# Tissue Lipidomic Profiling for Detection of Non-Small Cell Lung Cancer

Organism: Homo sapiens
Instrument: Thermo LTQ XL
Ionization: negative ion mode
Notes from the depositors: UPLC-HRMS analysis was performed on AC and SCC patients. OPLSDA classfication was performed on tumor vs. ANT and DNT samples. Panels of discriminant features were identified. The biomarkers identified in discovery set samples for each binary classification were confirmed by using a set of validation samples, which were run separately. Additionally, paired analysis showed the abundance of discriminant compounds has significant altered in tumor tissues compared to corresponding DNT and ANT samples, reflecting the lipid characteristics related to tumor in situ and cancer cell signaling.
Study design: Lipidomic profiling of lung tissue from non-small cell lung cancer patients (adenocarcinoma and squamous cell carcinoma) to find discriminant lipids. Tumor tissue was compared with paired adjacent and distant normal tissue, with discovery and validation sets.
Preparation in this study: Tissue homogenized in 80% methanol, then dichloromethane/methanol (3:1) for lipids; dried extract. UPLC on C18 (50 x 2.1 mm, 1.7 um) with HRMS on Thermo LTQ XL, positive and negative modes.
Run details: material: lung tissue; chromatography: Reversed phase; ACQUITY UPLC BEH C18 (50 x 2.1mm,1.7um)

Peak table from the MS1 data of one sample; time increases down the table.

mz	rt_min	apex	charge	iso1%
801.5659	9.12	3.4e5	-	-
191.0354	9.12	5.4e4	-	-
130.0214	9.12	4.7e4	-	-
712.5290	9.14	1.9e5	1	49
956.6238	9.14	7.0e4	-	-
212.0460	9.14	6.1e4	-	-
169.0146	9.16	1.4e5	-	-
111.0186	9.16	9.4e4	-	-
360.7149	9.16	8.2e4	-	-
180.0301	9.16	6.7e4	-	-
845.6115	9.16	6.4e4	-	-
138.9694	9.16	5.7e4	-	-
118.0285	9.16	5.5e4	-	-
280.0560	9.16	5.4e4	-	-
199.0253	9.16	5.3e4	-	-
163.0504	9.16	5.3e4	-	-
325.0777	9.18	3.5e5	-	-
842.5839	9.18	8.8e4	-	-
149.9934	9.18	5.6e4	-	-
767.5962	9.18	5.4e4	-	-
238.0366	9.18	5.3e4	-	-
217.0156	9.20	1.2e5	-	-
841.6463	9.20	8.9e4	1	76
191.0097	9.20	7.3e4	-	-
210.0302	9.20	6.6e4	-	-
787.9475	9.20	5.2e4	-	-
279.0528	9.22	3.5e5	-	-
380.0883	9.22	1.6e5	-	-
788.4824	9.22	8.6e4	-	-
169.0860	9.22	7.4e4	-	-
686.5736	9.22	6.0e4	-	-
856.5368	9.22	5.5e4	-	-
103.0387	9.22	4.6e4	-	-
840.5751	9.24	5.1e5	1	51
924.6203	9.24	2.0e5	1	45
193.0230	9.24	1.9e5	-	-
746.5516	9.24	7.8e4	-	-
294.1791	9.24	6.4e4	-	-
139.0137	9.24	6.0e4	-	-
185.0348	9.24	5.9e4	-	-
890.6284	9.24	5.0e4	-	-
265.0736	9.26	8.4e4	-	-
204.0297	9.26	6.9e4	-	-
210.0414	9.26	5.8e4	-	-
912.5995	9.28	7.4e4	-	-
173.0347	9.28	6.7e4	-	-
730.5739	9.28	6.5e4	-	-
810.5665	9.28	6.4e4	-	-
142.0498	9.28	5.8e4	-	-
151.0389	9.28	5.2e4	-	-
163.0139	9.30	9.4e4	-	-
899.6032	9.30	9.1e4	1	61
930.6604	9.30	6.3e4	-	-
240.9264	9.30	5.9e4	-	-
1085.6601	9.30	5.4e4	-	-
234.0418	9.30	5.1e4	-	-
873.6712	9.31	2.2e5	1	54
123.0074	9.31	1.0e5	-	-
866.6288	9.33	3.1e5	-	-
221.0463	9.33	1.3e5	-	-
704.5615	9.33	7.3e4	-	-
132.0191	9.35	3.9e5	-	-
170.0461	9.35	6.0e4	-	-
801.6122	9.35	5.5e4	-	-
207.0306	9.37	1.1e5	-	-
117.0194	9.37	8.9e4	-	-
843.6266	9.37	8.5e4	-	-
215.8371	9.37	7.2e4	-	-
788.4486	9.37	5.2e4	-	-
867.6317	9.39	1.6e5	-	-
265.0565	9.39	1.5e5	-	-
211.0255	9.39	6.0e4	-	-
239.0574	9.39	5.5e4	-	-
827.6281	9.39	5.1e4	-	-
172.0144	9.39	4.9e4	-	-
322.0834	9.39	4.9e4	-	-
207.0407	9.39	4.8e4	-	-
1130.6624	9.41	5.4e4	-	-
202.0252	9.41	5.0e4	-	-
719.5365	9.43	5.1e4	-	-
842.6207	9.45	2.9e5	-	-
814.5978	9.45	1.9e5	-	-
318.7373	9.45	1.0e5	-	-
196.9098	9.45	5.1e4	-	-
351.0742	9.47	1.1e5	-	-
648.9143	9.47	5.7e4	-	-
158.0713	9.47	5.5e4	-	-
193.0345	9.47	5.4e4	-	-
125.0231	9.47	5.4e4	-	-
130.0497	9.47	5.2e4	-	-
202.0615	9.47	4.7e4	-	-
278.0566	9.49	9.3e4	-	-
185.0348	9.49	5.5e4	-	-
149.0233	9.49	5.4e4	-	-
205.0513	9.49	5.3e4	-	-
700.9088	9.49	5.1e4	-	-
316.7392	9.51	2.0e5	-	-
755.5682	9.51	5.3e4	-	-
208.0511	9.51	5.0e4	-	-
164.0343	9.51	4.8e4	-	-
221.0820	9.51	4.8e4	-	-
738.5087	9.51	4.7e4	-	-
844.6080	9.53	1.2e5	1	64
819.6274	9.53	6.3e4	-	-
260.9832	9.53	6.0e4	-	-
788.5770	9.55	2.1e5	-	-
748.5684	9.55	8.2e4	-	-
299.9191	9.55	7.0e4	-	-
136.0392	9.55	5.0e4	-	-
204.9564	9.57	4.7e4	-	-
208.0622	9.59	6.2e4	-	-
164.0456	9.59	5.7e4	-	-
195.0501	9.59	5.1e4	-	-
239.0282	9.60	1.1e5	-	-
1084.6572	9.60	7.7e4	-	-
775.6074	9.60	7.5e4	-	-
225.0413	9.60	6.8e4	-	-
165.9050	9.60	6.6e4	-	-
136.9980	9.60	6.0e4	-	-
170.0714	9.60	5.7e4	-	-
172.0143	9.60	5.6e4	-	-
232.9880	9.60	5.4e4	-	-
175.0250	9.60	5.3e4	-	-
153.0294	9.60	4.9e4	-	-
175.0503	9.60	4.6e4	-	-
278.0928	9.62	2.7e5	-	-
892.6442	9.62	1.7e5	1	66
871.6557	9.62	9.0e4	-	-
163.0503	9.62	7.8e4	-	-
191.0454	9.62	5.7e4	-	-
323.0792	9.64	1.2e5	-	-
289.0727	9.64	7.3e4	-	-
883.6261	9.66	4.2e5	1	32
699.4965	9.66	6.0e4	-	-
724.9112	9.66	5.4e4	-	-
180.0558	9.66	5.2e4	-	-
125.8989	9.68	5.3e4	-	-
275.0691	9.68	5.2e4	-	-
152.0342	9.68	5.1e4	-	-
795.5731	9.68	4.8e4	-	-
142.0498	9.70	6.1e4	-	-
206.0465	9.70	5.6e4	-	-
827.5650	9.70	5.1e4	-	-
594.5471	9.72	1.0e5	-	-
249.9779	9.72	8.9e4	-	-
872.6600	9.72	6.6e4	-	-
119.0336	9.72	5.7e4	-	-
248.0822	9.72	4.7e4	-	-
793.5552	9.74	3.6e5	-	-
950.6340	9.74	6.0e4	-	-
126.0183	9.74	4.8e4	-	-
294.1793	9.76	6.0e4	-	-
198.0777	9.76	4.8e4	-	-
666.0606	9.76	4.7e4	-	-
598.5420	9.78	9.4e4	-	-
653.5172	9.78	6.8e4	-	-
675.5170	9.80	3.7e5	-	-
819.5372	9.80	1.5e5	-	-
313.2386	9.80	6.4e4	-	-
118.0285	9.80	6.0e4	-	-
750.4551	9.82	8.1e4	-	-
764.5240	9.82	6.0e4	-	-
199.0253	9.82	5.4e4	-	-
274.0735	9.82	4.8e4	-	-
281.2484	9.82	4.7e4	-	-
824.5808	9.84	8.1e4	-	-
187.8883	9.84	6.7e4	-	-
1095.6730	9.84	5.7e4	-	-
373.1415	9.84	5.6e4	-	-
751.1128	9.84	5.3e4	-	-
891.6812	9.86	8.8e4	1	74
147.0297	9.86	7.5e4	-	-
823.5709	9.86	7.1e4	-	-
864.5355	9.86	6.8e4	-	-
1043.6495	9.87	2.0e5	1	36
850.4707	9.87	7.9e4	-	-
224.0571	9.87	6.1e4	-	-
239.0572	9.87	5.5e4	-	-
177.8591	9.87	5.2e4	-	-
935.6374	9.87	5.1e4	-	-
187.6377	9.89	9.7e4	-	-
681.5131	9.89	7.5e4	-	-
768.5173	9.89	5.7e4	-	-
208.0620	9.89	5.4e4	-	-
877.5819	9.89	5.3e4	-	-
880.5026	9.89	5.2e4	-	-
750.6030	9.91	1.6e5	-	-
187.0968	9.91	1.2e5	-	-
750.6371	9.91	8.6e4	-	-
756.5550	9.91	7.3e4	-	-
818.5330	9.93	2.3e5	-	-
469.0215	9.93	8.4e4	-	-
168.0558	9.93	6.9e4	-	-
236.1050	9.93	5.8e4	-	-
262.0735	9.93	4.7e4	-	-
1042.6466	9.95	3.6e5	-	-
1094.6684	9.95	1.7e5	-	-
339.2001	9.95	1.5e5	-	-
764.5546	9.95	9.2e4	-	-
134.8934	9.95	9.2e4	-	-
1119.6795	9.95	7.0e4	-	-
473.2828	9.95	6.3e4	-	-
829.5977	9.95	6.1e4	-	-
204.0296	9.95	5.7e4	-	-
1124.7326	9.95	5.7e4	-	-
405.1084	9.95	5.5e4	-	-
367.2644	9.97	8.8e4	-	-
177.0399	9.97	5.4e4	-	-
126.0184	9.97	5.1e4	-	-
803.5761	9.99	3.9e5	-	-
377.0857	9.99	2.6e5	1	19
265.1479	9.99	1.2e5	-	-
849.5905	9.99	1.1e5	1	62
255.8438	9.99	1.1e5	-	-
308.9842	9.99	7.5e4	-	-
149.9934	9.99	5.0e4	-	-
699.4967	9.99	4.9e4	-	-
172.0143	9.99	4.7e4	-	-
404.1046	10.01	3.6e5	-	-
1068.6611	10.01	1.1e5	1	67
950.6344	10.01	5.7e4	-	-
210.0414	10.01	5.5e4	-	-
892.6085	10.01	5.3e4	-	-
125.8988	10.03	5.9e4	-	-
904.6215	10.05	1.6e5	1	52
379.0828	10.05	9.2e4	-	-
799.5508	10.05	6.9e4	-	-
311.1689	10.05	6.6e4	-	-
180.8586	10.05	6.0e4	-	-
192.0305	10.05	5.7e4	-	-
158.0812	10.05	5.7e4	-	-
325.1844	10.07	8.6e4	-	-
110.0234	10.07	6.7e4	-	-
115.0387	10.07	5.2e4	-	-
101.0230	10.09	5.1e4	-	-
762.9446	10.11	3.2e5	2	97
676.5284	10.11	1.2e5	-	-
112.9813	10.11	8.3e4	-	-
249.9780	10.11	8.1e4	-	-
228.7983	10.11	7.2e4	-	-
1176.7642	10.11	6.6e4	-	-
118.0285	10.11	6.0e4	-	-
131.0701	10.11	4.9e4	-	-
750.4556	10.11	4.7e4	-	-
191.0454	10.13	7.8e4	-	-
170.0714	10.13	6.2e4	-	-
205.0513	10.15	8.0e4	-	-
1143.7430	10.15	5.0e4	2	199
692.4489	10.17	3.0e5	1	33
829.5842	10.17	8.2e4	-	-
564.5357	10.18	2.2e5	1	33
874.5795	10.18	1.7e5	-	-
948.6197	10.18	5.7e4	-	-
703.5449	10.20	4.2e5	-	-
680.5363	10.20	3.8e5	-	-
796.5635	10.20	8.1e4	-	-
1157.2518	10.20	6.0e4	2	90
852.5767	10.20	5.0e4	-	-
649.5536	10.22	9.2e4	-	-
738.5088	10.22	6.4e4	-	-
175.0611	10.22	5.0e4	-	-
866.5917	10.24	1.8e5	-	-
149.0084	10.24	1.1e5	-	-
763.5454	10.24	1.0e5	-	-
219.0410	10.24	8.2e4	-	-
299.9191	10.24	7.3e4	-	-
148.0141	10.24	5.6e4	-	-
821.5324	10.24	5.0e4	-	-
223.0280	10.26	2.8e5	-	-
239.0594	10.26	2.4e5	-	-
746.5700	10.26	1.2e5	-	-
681.5395	10.26	7.7e4	-	-
195.0502	10.26	7.4e4	-	-
206.0465	10.26	7.0e4	-	-
224.0573	10.26	5.1e4	-	-
741.5273	10.26	4.9e4	-	-
227.0570	10.26	4.7e4	-	-
165.0398	10.28	2.3e5	-	-
1099.2741	10.28	2.3e5	1	110
792.5812	10.28	8.3e4	-	-
185.0348	10.28	5.6e4	-	-
652.5133	10.28	4.7e4	-	-
205.0348	10.30	7.1e4	-	-
234.0665	10.30	6.3e4	-	-
909.6275	10.32	1.8e5	1	51
935.6433	10.32	9.9e4	-	-
871.6178	10.32	8.7e4	-	-
875.5835	10.32	8.3e4	-	-
158.0713	10.32	5.4e4	-	-
313.0786	10.34	9.1e4	-	-
867.6329	10.34	6.0e4	-	-
724.9111	10.34	4.8e4	-	-
764.5575	10.36	4.3e5	-	-
133.0129	10.36	2.3e5	-	-
900.5953	10.36	1.6e5	-	-
117.0193	10.36	7.8e4	-	-
473.2828	10.36	5.1e4	-	-
130.0497	10.36	5.1e4	-	-
172.0143	10.36	4.9e4	-	-
908.6242	10.38	3.3e5	-	-
235.0626	10.38	2.5e5	-	-
772.5877	10.38	1.3e5	-	-
743.6068	10.38	1.1e5	1	60
237.0414	10.38	6.8e4	-	-
198.0665	10.38	6.1e4	-	-
275.0401	10.38	5.0e4	-	-
180.0300	10.38	4.9e4	-	-
179.0351	10.40	6.4e4	-	-
934.6345	10.42	2.4e5	-	-
731.5662	10.42	2.3e5	1	28
147.0299	10.42	8.4e4	-	-
218.0465	10.42	5.3e4	-	-
215.0567	10.42	4.9e4	-	-
842.5865	10.42	4.7e4	-	-
765.5607	10.44	2.3e5	-	-
822.5800	10.44	9.6e4	1	83
125.8989	10.44	6.6e4	-	-
136.9981	10.44	4.6e4	-	-
216.0409	10.44	4.6e4	-	-
795.6402	10.46	1.4e5	1	52
773.5932	10.46	7.6e4	-	-
769.6230	10.46	6.1e4	-	-
149.9934	10.46	4.9e4	-	-
185.0814	10.46	4.8e4	-	-
976.6508	10.48	1.4e5	1	66
797.5813	10.48	1.2e5	-	-
832.5416	10.48	5.8e4	-	-
906.6109	10.51	5.2e4	-	-
1069.6669	10.51	5.1e4	-	-
679.5640	10.53	4.3e5	1	39
626.5291	10.53	3.6e5	-	-
652.5449	10.53	1.9e5	-	-
901.5992	10.53	8.5e4	-	-
730.5630	10.55	4.3e5	-	-
1014.7128	10.55	2.0e5	1	50
845.6336	10.55	5.9e4	1	74
923.6485	10.57	9.9e4	1	50
210.0414	10.57	6.8e4	-	-
829.5988	10.59	6.6e4	-	-
141.0195	10.61	4.4e5	-	-
389.1195	10.61	5.1e4	-	-
221.0821	10.61	5.0e4	-	-
199.0253	10.61	4.7e4	-	-
664.5803	10.63	7.9e4	-	-
210.0303	10.63	6.4e4	-	-
208.0622	10.63	6.2e4	-	-
689.5928	10.65	4.4e5	1	29
116.0340	10.65	6.9e4	-	-
237.0414	10.65	5.8e4	-	-
110.0234	10.65	5.3e4	-	-
756.5772	10.67	5.3e5	1	53
117.0194	10.67	7.8e4	-	-
681.5656	10.67	7.6e4	-	-
148.0141	10.67	5.3e4	-	-
678.5602	10.69	2.5e5	-	-
959.6418	10.69	7.8e4	-	-
843.6323	10.69	6.7e4	-	-
764.5853	10.71	1.7e5	1	42
718.4649	10.71	6.1e4	-	-
890.5921	10.73	8.1e4	-	-
313.2387	10.73	6.4e4	-	-
770.4976	10.73	6.2e4	-	-
156.0304	10.73	5.0e4	-	-
693.4521	10.73	4.9e4	-	-
860.6301	10.75	9.5e4	-	-
884.6380	10.77	7.4e4	1	66
881.6763	10.78	8.7e4	-	-
142.0498	10.80	5.7e4	-	-
1136.6880	10.80	5.5e4	-	-
151.0502	10.80	4.8e4	-	-
234.0418	10.80	4.8e4	-	-
342.1296	10.82	6.4e4	-	-
236.0574	10.82	5.9e4	-	-
766.5748	10.82	5.8e4	-	-
139.0137	10.84	5.8e4	-	-
248.9602	10.86	8.1e4	-	-
194.0352	10.86	6.8e4	-	-
126.0184	10.86	5.1e4	-	-
104.0240	10.88	8.7e4	-	-
820.6129	10.90	8.2e4	-	-
688.5289	10.90	5.9e4	-	-
865.5802	10.92	2.8e5	-	-
891.5988	10.92	8.2e4	-	-
220.0623	10.92	6.6e4	-	-
818.5328	10.92	4.9e4	-	-
373.1416	10.94	5.5e4	-	-
1095.6807	10.94	5.5e4	-	-
609.5583	10.96	5.2e5	1	32
891.6818	10.96	7.6e4	-	-
718.5400	10.98	5.4e5	1	48
626.5508	10.98	1.6e5	-	-
882.6800	10.98	6.3e4	-	-
1118.6755	10.98	5.9e4	-	-
156.0304	10.98	4.9e4	-	-
677.5461	11.00	2.7e5	-	-
266.0881	11.00	7.6e4	-	-
117.0194	11.00	7.5e4	-	-
175.0504	11.00	5.5e4	-	-
599.5291	11.02	5.4e4	-	-
237.0778	11.02	4.7e4	-	-
